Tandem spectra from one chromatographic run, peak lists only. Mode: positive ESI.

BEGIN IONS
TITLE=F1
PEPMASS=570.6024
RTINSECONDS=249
376.1856 100
570.6062 76
279.1332 50
230.1132 35
213.1230 26
211.1449 20
263.1055 19
264.0541 17
183.1497 17
362.1400 17
215.1387 16
129.1004 13
120.0813 12
536.5520 12
553.5764 12
377.1870 10
226.1576 9
283.0747 9
519.5235 9
171.1503 9
369.2183 9
244.1265 8
265.0838 8
245.1280 8
173.0925 8
199.1430 8
217.1180 8
566.2875 8
END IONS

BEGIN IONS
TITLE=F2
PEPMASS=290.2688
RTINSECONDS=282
116.0691 100
110.0696 85
251.1501 52
223.1549 42
178.1338 9
252.1529 7
117.0721 6
224.1589 5
111.0725 5
138.0652 4
183.1492 4
161.1096 3
211.1437 3
206.1282 3
END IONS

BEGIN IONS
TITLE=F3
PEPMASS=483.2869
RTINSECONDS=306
215.1387 100
211.1435 12
183.1490 9
216.1416 9
474.2811 8
316.1862 8
417.7390 6
308.1950 6
483.2859 5
474.7811 4
376.2219 3
367.2157 3
421.2806 3
424.7479 3
409.2443 3
391.2324 2
415.7423 2
126.0537 2
418.2397 2
101.0689 2
98.0577 2
316.6918 2
END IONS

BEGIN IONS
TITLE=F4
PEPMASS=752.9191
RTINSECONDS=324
215.1388 100
653.3615 74
654.3635 26
453.2451 22
344.1816 20
340.1620 17
588.3040 16
638.3499 14
316.1862 14
635.3511 12
216.1419 10
226.1183 9
636.3458 9
540.2769 7
454.2474 6
522.2662 6
625.3677 6
425.2511 6
545.2916 5
655.3665 5
639.3543 5
545.8022 5
752.9258 5
537.3027 5
546.2980 4
326.2068 4
748.3406 4
331.1604 4
END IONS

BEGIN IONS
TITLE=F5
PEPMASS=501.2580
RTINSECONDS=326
230.1131 100
116.0689 56
215.1388 14
173.1276 12
136.0743 11
213.0862 10
231.1171 10
229.1541 9
261.1227 8
480.4888 7
337.2227 7
365.2179 7
501.2617 6
233.1290 5
244.1290 5
453.2465 5
358.1365 5
340.1601 5
376.1893 4
240.7473 4
400.7181 4
326.2088 4
155.0805 4
133.0598 4
120.0796 4
226.1204 3
481.4909 3
101.0694 3
END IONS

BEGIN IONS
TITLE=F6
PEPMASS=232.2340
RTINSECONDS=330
95.0834 100
109.0995 64
121.1002 36
97.0989 31
124.0747 31
107.0837 30
135.1158 29
123.1145 18
97.0628 13
149.1311 12
161.1321 11
105.0683 10
107.0471 9
96.0856 9
142.0847 9
137.1310 8
144.0790 8
130.0624 7
111.0794 7
133.0982 6
108.0871 6
210.2224 6
126.0882 5
125.0700 5
159.1143 5
229.1555 5
111.1171 5
230.1895 5
END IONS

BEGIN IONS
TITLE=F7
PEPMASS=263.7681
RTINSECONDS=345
120.0792 100
188.1426 30
261.1375 21
233.1650 20
261.1599 18
109.1004 16
129.1015 14
95.0831 14
183.0899 11
121.0823 10
136.0749 9
230.1905 8
142.0850 7
105.0688 7
124.0730 7
216.1378 7
118.0637 7
121.1009 6
234.1695 6
262.1634 6
114.0904 5
113.0348 5
156.0786 5
97.0981 5
128.0720 4
126.0905 4
151.0851 4
144.0787 4
END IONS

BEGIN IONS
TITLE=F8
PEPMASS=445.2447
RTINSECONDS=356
136.0744 100
235.1439 91
229.1544 90
383.2285 83
263.1385 40
399.2027 38
245.1283 37
217.1331 30
286.1758 28
155.0803 23
384.2312 14
236.1467 13
400.2058 10
314.1786 9
230.1579 9
360.1913 8
137.0773 8
264.1416 6
127.0853 6
302.1498 5
246.1317 5
337.2239 5
379.6968 5
183.1487 5
371.2088 5
120.0790 4
218.1375 4
445.2446 4
END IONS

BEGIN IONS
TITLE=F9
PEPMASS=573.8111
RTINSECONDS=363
474.7448 100
475.2463 59
199.1441 30
171.1492 28
475.7466 21
229.1557 21
116.0695 18
244.1298 16
344.1837 15
573.8124 12
422.3228 11
425.2110 11
230.1133 10
215.1378 9
426.2168 9
405.2116 9
360.1945 8
227.1030 8
245.1167 8
463.7522 7
425.7130 6
326.1726 6
326.2051 6
263.1378 5
132.1006 5
200.1456 5
326.2422 4
298.2130 4
END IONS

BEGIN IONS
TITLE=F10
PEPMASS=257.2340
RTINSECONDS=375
95.0835 100
124.0739 61
183.0905 47
144.0796 43
109.0983 33
129.1000 33
96.0792 33
175.0841 22
143.0724 22
100.0734 20
105.0653 19
135.1148 18
129.0680 18
121.1002 17
112.0755 17
118.0633 16
128.0605 16
161.1325 15
126.0875 14
142.0838 14
156.0423 14
124.1104 14
123.1148 14
107.0470 13
97.1002 12
107.0843 12
116.0452 11
151.0833 11
END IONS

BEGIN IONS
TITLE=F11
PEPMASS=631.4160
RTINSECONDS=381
326.2440 100
439.3282 26
327.2458 20
213.1584 19
185.1650 10
229.1536 9
244.1289 8
440.3310 7
116.0694 5
129.1019 5
215.1396 4
142.0842 4
183.1489 3
186.1697 3
196.1341 3
328.2466 3
227.1021 3
114.0892 3
169.1331 3
230.1158 2
245.1327 2
245.1119 2
326.2083 2
217.1354 2
360.1928 2
END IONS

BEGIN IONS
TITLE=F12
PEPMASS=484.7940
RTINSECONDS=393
297.1864 100
132.1005 96
345.7130 85
397.2439 39
297.6879 34
473.2758 33
346.2147 23
298.1792 18
120.0797 17
484.7951 14
376.2236 13
215.1397 13
342.1828 12
279.1692 11
296.1962 10
395.2666 10
419.2474 8
229.1543 7
213.1601 7
468.3135 7
116.0687 7
346.7168 7
478.3038 6
405.2498 6
197.1278 6
475.7900 6
398.2467 5
474.2781 5
END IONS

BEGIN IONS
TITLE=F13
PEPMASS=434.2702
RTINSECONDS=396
295.1887 100
395.2650 95
132.1008 60
296.1961 60
295.6889 38
312.2276 34
129.1012 30
116.0694 28
247.1644 28
396.2706 25
120.0797 22
169.1344 21
149.0233 20
229.1552 19
408.9820 19
197.1277 19
221.1655 19
342.1818 17
184.1388 17
244.1291 16
133.0834 16
376.2173 15
297.1985 13
393.2482 13
255.1121 12
170.0816 12
430.3598 12
430.6874 12
END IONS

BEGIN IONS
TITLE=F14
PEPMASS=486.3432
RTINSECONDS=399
213.1594 100
142.0851 97
114.0898 92
326.2432 27
214.1619 9
185.1642 7
143.0887 7
327.2470 6
115.0921 5
129.1016 4
116.0693 2
END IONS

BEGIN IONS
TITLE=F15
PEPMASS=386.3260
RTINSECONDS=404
188.1433 100
277.1540 42
132.0795 41
120.0790 30
245.1651 18
386.3263 16
231.1492 15
273.1607 11
129.1010 11
143.0845 7
189.1474 6
105.0680 6
144.0799 5
95.0835 5
368.3144 4
217.1703 4
131.0705 4
190.0343 4
135.1151 4
146.0943 4
121.0977 3
130.0651 3
109.0992 3
149.0218 3
118.0633 3
333.2805 3
97.0635 3
334.2852 3
END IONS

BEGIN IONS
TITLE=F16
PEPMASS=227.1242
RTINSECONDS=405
95.0845 100
109.0997 80
173.0706 73
178.0330 71
180.1750 70
190.0322 67
130.0635 63
124.0754 62
120.0426 61
117.0567 60
132.0433 58
97.0624 48
183.0587 48
96.0779 44
206.0270 44
114.0350 43
137.0056 43
105.0410 39
121.0988 39
100.0739 37
98.9731 36
97.9662 35
165.0531 35
144.0804 34
100.9290 34
95.0577 32
134.0577 32
111.1144 30
END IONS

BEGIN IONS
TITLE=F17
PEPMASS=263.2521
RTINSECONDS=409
105.0675 100
95.0838 91
183.0919 70
126.0904 60
124.0736 53
144.0798 37
109.0629 27
230.1921 26
261.1391 25
109.0998 24
107.0842 22
156.0806 18
155.0679 17
200.1404 17
121.0997 15
129.0644 15
190.0300 14
123.1162 14
154.1219 13
178.0323 13
120.0795 12
111.0778 11
142.0824 11
145.0809 11
97.0979 11
191.1176 11
130.0631 11
184.1001 10
END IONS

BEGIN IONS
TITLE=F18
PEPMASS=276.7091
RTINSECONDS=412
150.1292 100
144.0784 58
185.1654 54
129.1006 40
95.0847 35
114.0883 33
105.0670 31
124.0738 29
109.0996 28
213.1604 19
196.1317 17
142.0852 15
274.7616 14
187.0883 12
239.0902 12
128.0667 12
107.0822 11
96.0866 11
201.0463 10
152.1102 10
117.0702 9
123.0894 9
195.9072 9
253.2305 9
254.7497 9
110.0731 9
200.1398 9
236.2073 9
END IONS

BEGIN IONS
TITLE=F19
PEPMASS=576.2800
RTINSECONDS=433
276.1345 100
342.2381 98
576.2804 63
423.2019 62
455.3216 34
301.1541 29
334.1552 27
259.1071 26
120.0790 25
277.1370 17
230.1137 14
424.2058 14
326.2426 14
159.0914 11
229.1548 10
306.1595 10
343.2416 9
548.2870 8
327.2459 8
487.2347 8
439.3274 7
133.0836 7
116.0669 6
554.3331 5
456.3291 5
302.1584 4
425.2064 4
175.0841 4
END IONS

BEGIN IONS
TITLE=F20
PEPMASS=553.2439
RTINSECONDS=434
326.2436 100
439.3275 23
213.1598 20
185.1643 12
196.1332 9
129.1019 5
327.2458 5
142.0851 4
120.0791 4
159.0906 4
114.0902 4
229.1530 4
128.0711 3
409.2939 2
190.0327 2
241.1530 2
END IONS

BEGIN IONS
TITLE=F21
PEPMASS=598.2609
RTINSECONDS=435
326.2436 100
213.1597 26
439.3275 26
327.2467 21
185.1645 10
196.1328 6
142.0853 6
440.3308 6
328.2503 3
214.1625 3
598.2636 2
114.0898 2
END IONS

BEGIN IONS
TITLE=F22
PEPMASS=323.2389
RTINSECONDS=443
323.2388 100
95.0836 5
314.2007 5
317.8965 5
213.1584 5
185.1642 4
319.7947 3
314.7040 2
310.7880 2
157.0977 2
318.2337 2
202.1907 2
301.2016 2
321.2350 2
242.8239 1
185.0917 1
302.2774 1
280.2021 1
315.2073 1
96.0868 1
311.2928 1
262.1688 1
317.9311 1
312.2195 1
186.1695 1
169.1443 1
123.1167 1
272.1594 1
END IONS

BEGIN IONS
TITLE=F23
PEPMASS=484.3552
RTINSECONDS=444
484.3577 100
129.1028 27
124.0748 23
467.3876 19
441.2990 19
109.0982 16
229.1565 16
227.1195 16
101.0578 16
435.8265 15
116.0700 14
157.0841 14
115.0844 12
433.3380 11
227.0839 11
123.0767 11
190.0322 11
201.1182 11
383.7567 11
475.8547 11
308.2648 10
102.0631 10
317.0414 10
354.1952 10
189.0867 9
451.9668 9
255.1084 9
167.0802 9
END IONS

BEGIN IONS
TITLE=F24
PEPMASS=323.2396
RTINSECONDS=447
105.0677 100
95.0834 93
312.2303 79
122.0935 53
213.1610 50
150.0886 43
117.0685 39
161.0707 38
129.1021 37
185.0782 37
152.0309 36
181.1827 36
185.1632 35
110.0955 34
157.0824 34
298.7288 30
165.0656 29
190.0324 27
312.2716 27
113.1028 26
114.0904 26
225.2114 26
251.0548 26
171.1490 26
164.1557 25
128.9914 24
147.1135 24
261.0134 24
END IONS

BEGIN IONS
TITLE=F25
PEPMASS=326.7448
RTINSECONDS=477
185.1644 100
114.0900 52
100.0744 50
213.1598 30
142.0850 15
186.1664 14
105.0676 13
150.1259 12
214.1628 9
144.0805 7
128.0696 7
283.0091 6
190.0327 6
132.0419 6
154.0364 6
240.1674 5
129.1007 5
135.0893 5
303.2921 5
220.1645 5
143.9930 5
120.0788 5
166.0938 5
226.2552 5
98.0941 5
154.1582 5
197.9760 5
284.8062 5
END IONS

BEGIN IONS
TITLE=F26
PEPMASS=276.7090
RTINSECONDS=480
150.1286 100
185.1644 48
213.1611 38
196.1332 26
114.0901 24
142.0856 17
220.1681 12
182.1174 10
109.0999 10
186.1696 8
129.1004 6
227.1761 6
201.0464 5
164.1253 4
154.1206 4
95.0837 4
197.1362 4
115.0541 3
137.0941 3
243.2132 3
149.0011 3
238.2465 3
171.1152 3
179.1428 3
111.0782 3
245.2084 3
97.0637 2
219.0562 2
END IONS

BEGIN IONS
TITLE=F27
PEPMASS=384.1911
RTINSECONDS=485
326.2443 100
220.1668 44
213.1602 42
114.0893 39
185.1654 35
150.1301 25
327.2477 22
196.1318 20
142.0849 18
105.0687 10
144.0797 7
162.0552 6
122.0959 6
95.0836 5
133.0586 5
227.1736 5
199.1792 5
247.1302 5
109.0975 5
221.1670 4
235.1794 4
276.7112 4
328.2473 4
295.2014 4
100.1094 4
96.0786 4
129.1021 3
186.1694 3
END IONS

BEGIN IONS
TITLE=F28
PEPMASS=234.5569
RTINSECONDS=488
190.0312 100
120.0435 75
95.0588 25
153.0486 23
165.0474 22
178.0319 21
173.0712 21
114.0362 20
183.0575 19
101.0036 17
100.0196 16
139.0329 14
180.0457 13
121.0452 12
161.0695 12
99.0114 10
113.0274 10
136.1101 10
191.0334 9
191.0636 9
130.0613 9
137.0052 8
112.0196 8
217.0474 7
146.0583 7
115.9782 7
192.0277 7
114.0143 7
END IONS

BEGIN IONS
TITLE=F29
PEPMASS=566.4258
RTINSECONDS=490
133.0844 100
177.1133 38
102.0656 33
146.0927 29
124.0794 25
131.0877 24
109.0735 19
151.0830 19
147.0999 18
129.0902 17
191.1279 16
138.0956 14
165.1023 12
197.1267 11
101.0588 10
175.1140 10
103.0716 9
168.1067 9
563.4779 9
564.4821 9
153.0999 8
175.0953 8
241.1537 8
216.2306 8
210.1173 7
148.1041 7
117.0885 6
180.1057 6
END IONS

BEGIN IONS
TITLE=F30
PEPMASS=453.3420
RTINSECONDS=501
196.1317 100
213.1591 86
326.2437 51
227.1751 41
453.3419 36
295.0554 34
340.2570 33
342.2425 32
129.0991 29
190.0305 27
229.1555 25
102.0894 24
96.0781 24
142.0862 23
269.7032 23
157.0817 23
182.1185 22
199.1799 22
273.1108 21
133.0849 21
213.0717 21
257.1987 20
123.0824 19
295.2007 19
138.0557 18
371.7755 17
401.8445 17
341.2622 17
END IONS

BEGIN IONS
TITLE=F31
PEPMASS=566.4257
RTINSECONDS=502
133.0844 100
124.0793 50
177.1116 49
102.0655 37
109.0743 37
146.0928 36
153.1006 20
103.0737 19
101.0581 19
173.1166 18
131.0874 16
221.1377 15
168.1051 12
129.0902 11
144.0750 10
117.0889 10
295.0580 10
182.1217 9
197.1263 9
241.1507 9
235.1528 8
147.1003 8
566.4304 8
340.2604 7
196.1335 7
191.1252 7
138.0962 7
180.1079 7
END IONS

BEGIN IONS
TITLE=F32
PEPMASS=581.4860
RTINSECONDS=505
581.4884 100
133.0846 76
177.1115 30
102.0655 27
124.0795 26
131.0865 24
146.0925 20
109.0735 17
101.0576 11
153.1009 10
502.4622 9
191.1289 9
175.1147 8
147.0995 8
129.0899 7
168.1066 7
131.0698 7
103.0741 6
500.4455 6
138.0953 5
182.1215 5
235.1557 5
117.0893 5
134.0880 5
166.0901 4
116.0818 4
221.1372 4
224.1313 4
END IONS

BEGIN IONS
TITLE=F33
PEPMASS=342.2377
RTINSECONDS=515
100.1101 100
102.0902 64
340.2613 42
105.0679 31
142.0855 30
196.1324 30
227.1732 23
114.0886 22
199.1788 18
157.1367 18
198.1491 17
190.0327 16
109.0989 14
95.0573 13
235.1806 12
120.0440 11
211.0769 9
173.0750 9
238.2546 9
129.0486 9
165.1006 9
241.1425 9
157.0839 8
129.0222 8
101.1013 8
103.0923 8
158.0088 8
208.1076 8
END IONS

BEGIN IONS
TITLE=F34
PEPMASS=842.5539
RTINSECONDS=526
119.0840 100
415.2111 62
135.0790 35
281.1384 16
416.2143 10
120.0873 6
147.0638 5
129.0536 4
432.2380 2
136.0823 2
282.1418 2
END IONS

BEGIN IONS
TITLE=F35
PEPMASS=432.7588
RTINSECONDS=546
432.7601 100
397.2420 79
119.0846 35
397.7411 34
340.6997 26
135.0788 24
318.6873 19
410.7462 17
375.2294 16
319.1819 14
374.2402 14
318.1977 12
107.0841 11
95.0840 11
388.2334 11
341.2003 11
374.7394 11
398.2435 11
401.7422 10
365.2361 10
317.6990 9
308.9846 7
366.2245 7
352.2245 7
423.7549 6
331.6922 6
319.6876 6
120.0878 6
END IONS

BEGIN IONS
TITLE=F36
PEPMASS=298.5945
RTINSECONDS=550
144.0795 100
190.0316 16
145.0830 12
143.0712 8
120.0433 7
117.0681 6
256.0585 6
114.0371 3
295.0543 3
167.0644 2
139.0303 2
115.0528 2
173.0712 2
178.0326 2
150.0351 2
END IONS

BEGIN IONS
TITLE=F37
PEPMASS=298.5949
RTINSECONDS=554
144.0795 100
190.0319 23
145.0821 12
117.0675 6
120.0429 6
143.0720 6
256.0581 5
295.0576 4
114.0357 4
173.0695 3
178.0309 3
150.0368 3
95.0599 3
231.0584 2
101.0035 2
END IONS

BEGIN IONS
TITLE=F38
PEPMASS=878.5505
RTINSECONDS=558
878.5546 100
527.3438 5
640.4236 4
578.3832 4
396.2460 3
414.2597 3
641.4294 3
283.1635 3
754.5186 3
133.0847 3
834.5237 2
415.2607 2
131.0880 2
753.5088 2
528.3458 2
117.0885 2
416.2653 2
147.1005 2
665.4224 2
529.2966 2
537.0049 2
418.0594 2
434.2526 1
860.5994 1
238.1581 1
386.2604 1
301.1738 1
642.4028 1
END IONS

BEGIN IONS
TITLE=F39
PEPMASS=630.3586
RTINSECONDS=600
133.0855 100
630.3542 43
131.0884 40
177.1109 40
103.0723 23
124.0788 23
109.0722 22
267.1712 20
184.8861 19
101.0569 19
237.1296 19
138.0933 18
129.9862 18
380.7358 17
382.6972 17
190.0338 16
512.4138 16
102.0655 16
613.3896 16
626.4216 16
226.1407 15
255.1581 15
268.1539 15
586.4003 15
224.8232 14
197.1252 14
427.0770 14
487.3340 14
END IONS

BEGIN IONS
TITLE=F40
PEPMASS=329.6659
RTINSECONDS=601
105.0684 100
312.6767 53
205.0967 40
95.0829 39
156.1387 33
327.2555 31
198.1068 30
198.1281 30
270.2852 29
103.0511 28
113.0816 28
322.6890 27
176.0221 26
184.1250 25
326.2108 24
147.1185 24
115.0314 23
321.6836 23
217.1104 22
312.2823 22
190.0369 22
217.0685 22
248.0821 22
186.0302 21
243.1399 21
107.9648 21
116.0674 21
163.1230 21
END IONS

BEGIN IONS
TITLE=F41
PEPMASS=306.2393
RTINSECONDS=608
304.2991 100
212.2372 73
95.0844 19
303.2778 19
306.2425 18
213.2384 12
190.0314 10
124.0765 10
172.0394 9
161.9768 9
161.1326 9
192.0943 8
114.0892 8
196.8859 8
141.9796 8
106.0729 8
132.0656 8
258.9197 8
152.1190 7
284.2267 7
119.0811 7
150.8760 7
155.8640 7
258.0656 7
145.8578 7
148.1185 7
151.1111 7
164.8766 7
END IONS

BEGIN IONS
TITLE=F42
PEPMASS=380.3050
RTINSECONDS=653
144.0795 100
237.2321 56
380.3073 24
145.0838 11
238.2362 9
END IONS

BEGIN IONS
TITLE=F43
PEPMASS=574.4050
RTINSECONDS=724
227.1749 100
196.1330 86
203.1373 53
340.2585 42
267.1695 35
199.1801 35
185.1301 30
268.1728 25
298.2088 22
133.0858 22
168.1362 19
309.2448 18
493.3374 18
316.2244 18
380.2543 17
308.1977 16
95.0838 16
398.2605 15
228.1822 15
411.2963 14
441.2944 13
308.2570 13
310.1426 13
127.0843 12
313.1758 11
453.3477 11
309.2133 11
366.2693 10
END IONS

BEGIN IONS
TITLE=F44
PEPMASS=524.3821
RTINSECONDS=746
359.2433 100
359.7457 39
360.2440 36
240.1292 29
360.7437 22
239.2365 19
141.1123 16
241.1273 12
358.2408 12
241.0213 10
129.9859 9
357.7469 9
461.2453 8
327.1994 8
405.2147 8
358.7463 7
133.0851 7
361.2446 7
239.1285 7
479.2495 6
481.2463 6
406.2173 6
192.9432 5
194.1152 5
478.2495 4
242.0236 4
313.2732 4
387.2051 4
END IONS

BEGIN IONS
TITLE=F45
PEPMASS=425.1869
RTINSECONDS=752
353.2676 100
354.2646 41
141.1128 19
133.0834 16
184.9506 15
354.2910 13
279.2701 11
239.1510 11
392.0191 11
179.9996 11
144.0822 10
376.2570 10
214.1027 10
98.9816 9
166.9755 9
111.1163 9
128.0770 9
311.2976 9
248.0906 9
156.9599 9
309.0944 9
194.0321 8
151.0285 8
205.9895 8
153.9999 8
307.1832 8
151.0935 8
207.1295 8
END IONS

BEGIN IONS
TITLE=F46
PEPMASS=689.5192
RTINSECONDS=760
354.2699 100
353.2659 81
355.2722 45
359.2454 31
226.9512 28
359.7450 14
524.3817 14
295.1166 11
360.2430 11
239.2377 10
356.2733 8
541.3193 8
313.2748 7
360.7455 6
119.0841 6
158.9638 6
525.3826 6
524.8857 5
355.0815 4
362.3032 4
542.3206 4
525.8920 4
653.5621 3
361.7386 3
363.3091 3
548.4789 3
361.2406 3
675.4009 3
END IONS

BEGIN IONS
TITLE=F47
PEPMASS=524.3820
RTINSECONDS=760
359.2451 100
239.2361 63
197.9731 58
327.2006 54
360.2413 54
301.2109 50
360.7474 50
240.1307 43
360.3221 35
313.2720 28
357.7458 24
480.1694 22
129.9850 21
358.7476 20
353.2664 20
447.1676 17
522.5906 17
133.0835 17
359.7448 16
241.0223 16
358.2444 16
107.9657 15
477.1705 15
95.0843 15
97.0999 15
314.2786 15
250.8803 14
134.0877 14
END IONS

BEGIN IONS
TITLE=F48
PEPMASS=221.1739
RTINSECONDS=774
96.9353 100
137.9643 72
131.0826 55
114.9464 47
124.9443 33
189.1654 27
121.0636 24
100.0242 23
127.9798 23
161.0972 23
120.0496 23
109.0981 22
124.1114 18
201.9789 17
105.0420 16
111.9217 16
119.0492 16
119.9370 16
132.9852 16
136.9705 16
126.9686 16
139.9392 16
159.9455 16
97.9356 15
115.9502 15
136.9282 15
95.0838 14
141.9329 14
END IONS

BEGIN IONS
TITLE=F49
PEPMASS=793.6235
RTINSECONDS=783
221.1747 100
250.1776 74
266.1730 18
222.1778 13
362.3005 9
408.3075 9
251.1810 9
220.1679 7
206.1519 7
150.0879 5
192.1361 5
248.1616 4
178.1196 4
267.1766 4
226.9520 3
294.1669 3
164.1057 2
137.0795 2
END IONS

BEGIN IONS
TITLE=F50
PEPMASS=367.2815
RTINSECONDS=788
367.2808 100
226.2527 91
279.2513 22
138.9969 20
285.0079 19
111.1154 18
184.8873 18
133.0825 14
137.1336 14
230.8673 14
109.0985 12
195.1210 11
232.0904 11
252.8756 11
102.0875 11
280.2534 11
128.9749 11
222.8596 11
301.2130 11
318.6748 11
276.0063 10
297.2411 10
101.0583 10
279.2849 10
280.2957 10
296.9877 10
364.3062 10
116.9995 10
END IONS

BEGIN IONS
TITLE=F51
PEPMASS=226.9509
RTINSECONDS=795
96.9355 100
114.9459 61
137.9633 48
117.0560 43
144.0784 39
95.0834 34
159.9504 32
118.0616 30
145.0860 29
121.0636 29
169.9402 29
138.9621 28
113.9376 27
132.0415 26
142.9370 23
147.1160 22
141.9357 22
97.9420 20
155.9736 19
114.0908 18
119.9729 18
109.9650 16
107.0673 16
128.9631 16
95.0458 16
172.2148 16
120.0565 15
127.9749 15
END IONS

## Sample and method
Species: Xenorhabdus
Acquired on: impact
Study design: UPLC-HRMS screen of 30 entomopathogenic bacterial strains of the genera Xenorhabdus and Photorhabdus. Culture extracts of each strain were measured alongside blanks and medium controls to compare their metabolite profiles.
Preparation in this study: Bacterial culture extracts analysed by UPLC-HRMS on a Bruker impact QTOF instrument.
Title: Xenorhabdus Photorhabdus GoetheUni
Accession: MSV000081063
